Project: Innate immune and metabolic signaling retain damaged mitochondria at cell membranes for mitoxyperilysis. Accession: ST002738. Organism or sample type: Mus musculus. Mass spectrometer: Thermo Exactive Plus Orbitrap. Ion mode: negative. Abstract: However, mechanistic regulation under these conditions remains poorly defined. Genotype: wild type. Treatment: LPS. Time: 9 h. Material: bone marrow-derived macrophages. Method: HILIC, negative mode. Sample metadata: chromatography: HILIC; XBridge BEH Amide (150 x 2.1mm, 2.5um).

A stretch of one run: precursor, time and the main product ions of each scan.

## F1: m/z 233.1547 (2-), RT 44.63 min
(233.1549 9999), (216.1042 92)
(214.9142 765), (206.2406 107)
(191.0639 101), (179.2878 95)
(169.0659 187), (160.9142 112)
(145.7884 92), (141.0015 651)
(134.6152 109), (109.8421 91)
(108.0217 417), (59.0133 2251)

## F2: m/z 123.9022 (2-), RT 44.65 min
(124.0404 58), (123.9022 9999)

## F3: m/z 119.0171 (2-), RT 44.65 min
(119.0171 9999), (117.0014 205)
(101.0065 524), (94.9806 1413)
(91.6321 149), (76.9697 4133)
(60.9746 345)

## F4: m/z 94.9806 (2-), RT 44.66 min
(94.9806 5727), (76.9698 9999)

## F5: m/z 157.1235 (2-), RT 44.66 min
(157.1235 9999), (142.8912 173)
(139.0766 175), (126.2682 168)
(121.5918 159), (113.0973 635)
(113.0609 241), (112.9226 2544)
(111.4830 136), (110.9980 154)
(102.9702 135), (97.0659 657)
(59.0133 250), (57.9751 338)

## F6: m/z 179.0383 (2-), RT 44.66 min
(162.6824 8591), (157.8539 6985)
(130.9977 6780), (130.2517 7123)
(122.8195 6570), (115.5202 6558)
(95.1664 6834), (91.6324 9819)
(73.5865 6353), (67.0299 5773)
(63.2227 6492), (59.0133 9999)
(57.2150 6043), (57.2135 6564)

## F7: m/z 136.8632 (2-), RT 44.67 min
(148.6873 80), (136.8630 9999)
(122.0373 94), (97.8123 77)
(96.2025 79), (95.0503 108)
(94.9805 498), (93.0348 297)
(92.9770 1249), (86.6731 85)
(86.0371 81), (85.8626 75)
(59.3827 75), (59.0133 1016)

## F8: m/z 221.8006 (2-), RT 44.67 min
(221.8009 1617), (123.9022 9999)

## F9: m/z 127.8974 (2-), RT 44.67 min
(143.8833 182), (143.7181 186)
(127.8975 9999), (103.0085 190)
(101.0653 185), (98.4531 164)
(93.7146 179), (86.0246 1193)
(83.1416 152), (63.9546 142)
(59.9972 149), (55.5364 197)
(53.8055 147), (50.0615 143)

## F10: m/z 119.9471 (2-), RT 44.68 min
(61.9879 9999)

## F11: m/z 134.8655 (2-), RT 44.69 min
(135.0504 113), (135.0453 321)
(135.0313 71), (134.8655 9999)

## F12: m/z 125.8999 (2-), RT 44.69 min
(125.8999 9999), (91.6327 58)

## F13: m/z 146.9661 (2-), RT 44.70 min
(61.9879 9999)

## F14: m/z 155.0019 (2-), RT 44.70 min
(164.4384 2383), (139.8923 9999)
(131.6311 2621), (126.1895 2314)
(120.9956 1986), (116.4424 2117)
(113.0610 1986), (111.0819 3503)
(93.1545 2102), (81.4022 2491)
(61.4437 1852), (59.0133 9099)
(51.5315 1827), (50.1441 1803)

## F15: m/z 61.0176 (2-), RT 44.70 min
(61.9878 71), (61.0176 9999)
(60.9927 68)

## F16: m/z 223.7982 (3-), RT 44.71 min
(223.7983 6655), (126.0561 1509)
(125.8999 9369), (123.9022 9999)

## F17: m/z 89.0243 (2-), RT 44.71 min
(109.8396 518), (100.8126 420)
(91.6329 637), (89.0243 9999)
(86.3873 398), (80.1447 378)
(77.2351 411), (73.8320 393)
(73.4717 349), (70.3293 368)
(69.5073 384), (62.1269 365)
(59.3364 410), (59.0134 461)

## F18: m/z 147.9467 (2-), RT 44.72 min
(147.9468 444), (103.9568 9999)

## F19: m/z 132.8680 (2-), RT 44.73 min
(132.8680 9999), (115.0037 70)

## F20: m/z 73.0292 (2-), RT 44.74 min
(73.0292 9999), (69.2918 80)
(68.3991 82), (62.8881 94)
(62.8789 75), (58.6663 82)
(52.2772 78)

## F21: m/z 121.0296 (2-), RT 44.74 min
(124.0846 144), (121.0296 9999)
(109.4679 132), (106.9447 139)
(100.2834 119), (93.0347 338)
(91.6322 226), (89.3858 121)
(86.5364 120), (84.5203 137)
(78.9666 196), (72.6684 135)
(68.8006 127), (62.5347 126)

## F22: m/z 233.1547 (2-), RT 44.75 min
(241.1258 104), (233.1549 9999)
(214.9143 627), (196.0174 100)
(141.0016 638), (136.6385 91)
(134.8653 88), (121.2636 92)
(115.1906 88), (108.0217 408)
(96.9642 95), (92.0265 95)
(79.6803 89), (59.0133 1218)

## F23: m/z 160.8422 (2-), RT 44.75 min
(160.8423 9999), (151.6683 148)
(145.8909 1280), (141.3037 190)
(125.9002 746), (123.9022 247)
(113.8944 171), (83.0496 167)
(78.2471 175), (73.4382 149)
(67.3760 141), (51.7759 135)

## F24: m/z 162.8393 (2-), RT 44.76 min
(171.5928 220), (162.8393 9999)
(147.8926 358), (134.1690 213)
(119.4341 211), (119.0505 371)
(104.0962 174), (98.0433 193)
(91.6338 232), (83.7036 195)
(77.3189 212), (71.1553 196)
(56.3809 166), (51.3042 178)

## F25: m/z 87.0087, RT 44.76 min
(87.0086 9999), (83.3452 2836)
(78.8679 2323), (76.6534 2291)
(72.8130 2748)

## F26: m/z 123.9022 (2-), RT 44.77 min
(124.0405 58), (124.0076 64)
(123.9022 9999)

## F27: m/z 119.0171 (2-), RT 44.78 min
(137.0277 262), (119.0171 9999)
(117.0017 162), (101.0065 333)
(94.9806 1218), (91.6316 116)
(76.9698 3838), (61.9878 193)
(60.9746 284)

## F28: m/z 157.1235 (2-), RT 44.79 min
(176.5275 217), (172.5574 215)
(157.1235 9999), (142.3358 209)
(139.0766 439), (113.0972 429)
(113.0608 367), (112.9227 2656)
(101.3185 212), (97.0661 389)
(91.6334 213), (74.3170 212)
(59.0133 313), (57.9751 884)

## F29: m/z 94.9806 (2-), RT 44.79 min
(94.9806 5546), (76.9698 9999)

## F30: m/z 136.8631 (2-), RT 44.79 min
(142.7020 102), (136.8630 9999)
(119.0173 112), (109.0295 142)
(95.9540 93), (95.0502 109)
(94.9806 485), (93.0345 396)
(92.9770 1307), (87.2532 104)
(76.7902 82), (71.5594 77)
(69.8497 77), (59.0133 1069)

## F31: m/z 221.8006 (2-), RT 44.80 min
(221.8006 1380), (123.9022 9999)

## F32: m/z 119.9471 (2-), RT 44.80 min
(77.9693 505), (61.9879 9999)

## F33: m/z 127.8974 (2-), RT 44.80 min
(138.1684 186), (127.8975 9999)
(115.9984 203), (96.4135 171)
(95.6340 161), (90.1850 160)
(86.0246 741), (78.5191 162)
(70.7268 158), (67.0368 163)
(63.8454 155), (53.8199 152)
(52.9161 143), (50.4364 158)

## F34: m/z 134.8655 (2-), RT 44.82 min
(135.0508 135), (135.0453 387)
(135.0313 56), (134.8946 56)
(134.8655 9999)

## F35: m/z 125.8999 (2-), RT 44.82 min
(126.0561 91), (125.9290 737)
(125.9000 9999)

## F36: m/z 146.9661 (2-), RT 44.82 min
(61.9879 9999)

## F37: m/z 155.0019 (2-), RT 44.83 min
(145.6623 5058), (139.8925 7230)
(137.0607 8258), (125.4048 5395)
(113.7630 4922), (111.0819 5193)
(109.8681 5563), (102.6750 4767)
(100.4282 5549), (86.7660 5671)
(83.0502 6279), (77.9465 5176)
(59.0133 9999), (58.2295 4950)

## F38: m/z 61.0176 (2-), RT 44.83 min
(61.9879 94), (61.0176 9999)
(60.9926 63)

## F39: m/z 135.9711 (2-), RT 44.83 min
(147.6894 100), (147.4517 102)
(135.9711 9999), (125.3767 113)
(109.9421 150), (105.9605 181)
(100.0757 91), (94.0139 94)
(91.6331 175), (81.4464 106)
(80.9650 1033), (75.4191 98)
(67.2831 103), (62.3582 90)

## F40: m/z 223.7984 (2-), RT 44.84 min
(223.7981 2104), (126.0562 1337)
(125.8999 8339), (123.9022 9999)

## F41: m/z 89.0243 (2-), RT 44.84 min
(100.1659 389), (91.6331 446)
(89.0243 9999), (86.3720 406)
(79.7234 449), (60.1377 337)
(59.0133 547), (54.9060 345)

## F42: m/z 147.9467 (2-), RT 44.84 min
(147.9468 611), (103.9568 9999)

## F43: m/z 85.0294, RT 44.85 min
(85.0293 9999), (68.9558 1285)
(67.0379 840), (55.0793 839)

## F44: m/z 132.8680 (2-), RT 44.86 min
(132.8680 9999), (115.0038 66)

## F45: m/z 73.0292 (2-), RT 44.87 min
(82.7572 93), (73.0291 9999)
(70.0166 74), (61.2979 68)

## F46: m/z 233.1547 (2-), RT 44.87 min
(248.9293 118), (233.1549 9999)
(214.9144 410), (208.0057 85)
(184.1143 78), (169.0661 112)
(141.0018 846), (127.6999 90)
(126.5910 82), (108.0217 447)
(101.0106 80), (70.6759 78)
(59.0133 887), (55.6356 82)

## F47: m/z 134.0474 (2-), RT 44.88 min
(150.1832 147), (134.0473 9999)
(124.9267 178), (111.5747 154)
(107.0364 844), (106.3399 141)
(77.1482 149), (75.4853 141)
(73.1250 140), (58.4208 113)
(55.9480 136), (52.3473 101)
(50.6446 130)

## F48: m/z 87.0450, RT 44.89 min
(87.0450 9999), (75.2049 672)
(73.7727 828), (66.6890 662)
(63.2687 695), (55.3787 734)
(52.6838 613)

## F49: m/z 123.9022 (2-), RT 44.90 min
(124.0077 59), (123.9022 9999)

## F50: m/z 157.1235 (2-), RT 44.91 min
(172.1261 211), (161.4476 234)
(157.1236 9999), (155.2807 215)
(141.8907 245), (139.0765 442)
(113.0972 513), (113.0609 393)
(112.9226 2824), (98.4232 216)
(97.0660 315), (92.8595 212)
(91.6325 887), (59.0132 375)

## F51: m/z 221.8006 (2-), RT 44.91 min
(221.8003 1232), (123.9022 9999)

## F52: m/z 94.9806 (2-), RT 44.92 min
(94.9806 5991), (79.9570 441)
(76.9697 9999)

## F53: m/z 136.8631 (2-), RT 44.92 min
(145.6348 106), (136.8630 9999)
(129.6168 94), (127.5627 98)
(116.6468 101), (96.0029 85)
(94.9807 644), (93.0346 646)
(92.9770 1063), (80.3252 117)
(79.9571 92), (64.7620 90)
(59.5538 94), (59.0133 1096)

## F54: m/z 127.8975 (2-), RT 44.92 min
(137.8843 145), (127.8975 9999)
(101.8035 139), (100.4562 169)
(93.2622 149), (91.6324 246)
(89.6782 130), (86.0246 345)
(61.5286 153), (57.3582 146)
(52.2724 127), (51.7475 120)

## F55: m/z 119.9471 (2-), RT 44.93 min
(61.9879 9999)

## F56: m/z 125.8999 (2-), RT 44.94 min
(125.9290 836), (125.8999 9999)

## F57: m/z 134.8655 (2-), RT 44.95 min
(134.8655 9999), (107.0503 73)

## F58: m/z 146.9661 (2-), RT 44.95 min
(61.9879 9999)

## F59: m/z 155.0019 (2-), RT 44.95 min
(160.6405 4339), (157.3925 4471)
(151.7068 5212), (139.8923 9999)
(137.6568 4833), (121.4161 4096)
(112.9399 4737), (111.0818 5324)
(97.7714 3893), (95.3893 3953)
(64.6220 4590), (60.1083 4127)
(59.0133 4698), (57.9751 4629)

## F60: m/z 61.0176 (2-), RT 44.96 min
(61.9879 60), (61.0176 9999)
(60.9926 64)

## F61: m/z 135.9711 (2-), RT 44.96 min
(150.1518 92), (135.9711 9999)
(132.9179 89), (126.5681 86)
(121.3459 85), (109.9421 410)
(105.9604 396), (91.6333 110)
(80.9650 909), (78.9710 97)
(78.2991 100), (77.3545 88)
(71.0427 89), (63.8790 97)

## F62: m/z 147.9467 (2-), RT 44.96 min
(103.9568 9999)

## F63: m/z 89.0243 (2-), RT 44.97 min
(91.6339 694), (89.0243 9999)
(78.7875 443), (76.8187 569)
(72.6302 449), (72.2004 477)
(71.3978 462), (68.2235 442)
(68.0468 425), (61.5150 453)
(59.4209 445), (59.2633 510)
(54.2843 486), (52.9267 429)

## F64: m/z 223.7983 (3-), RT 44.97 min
(560.7413 305), (223.7985 6103)
(126.0562 1362), (125.9000 8700)
(123.9022 9999)

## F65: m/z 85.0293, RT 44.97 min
(85.0294 9999), (71.3777 659)
(67.1455 581), (67.1275 673)
(62.6784 574), (58.5300 644)
(55.1275 623), (53.5274 579)

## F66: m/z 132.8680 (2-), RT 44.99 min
(132.8680 9999), (115.0036 61)
(71.0135 64)

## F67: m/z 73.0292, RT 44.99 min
(73.0292 9999), (70.0149 91)
(55.9340 66)

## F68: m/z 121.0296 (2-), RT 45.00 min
(121.0296 9999), (115.1420 114)
(102.8547 128), (93.0346 240)
(91.6339 206), (91.6314 127)
(81.2294 116), (72.9874 107)
(72.3539 109), (64.2837 113)
(63.2656 94), (59.8773 101)
(52.3977 92), (51.3598 81)

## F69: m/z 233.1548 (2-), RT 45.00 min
(247.3290 79), (233.1548 9999)
(216.4875 88), (214.9145 328)
(204.1192 94), (190.4148 89)
(190.2235 87), (175.1772 95)
(169.0661 115), (141.0018 795)
(125.7224 93), (123.0670 81)
(108.0216 618), (59.0132 517)

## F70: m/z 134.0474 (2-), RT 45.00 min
(134.0474 9999), (126.5409 141)
(126.1605 122), (107.0364 313)
(91.6327 188), (88.8354 138)
(72.7476 148), (71.3535 116)
(66.5892 113), (65.0759 108)
(56.4246 111)
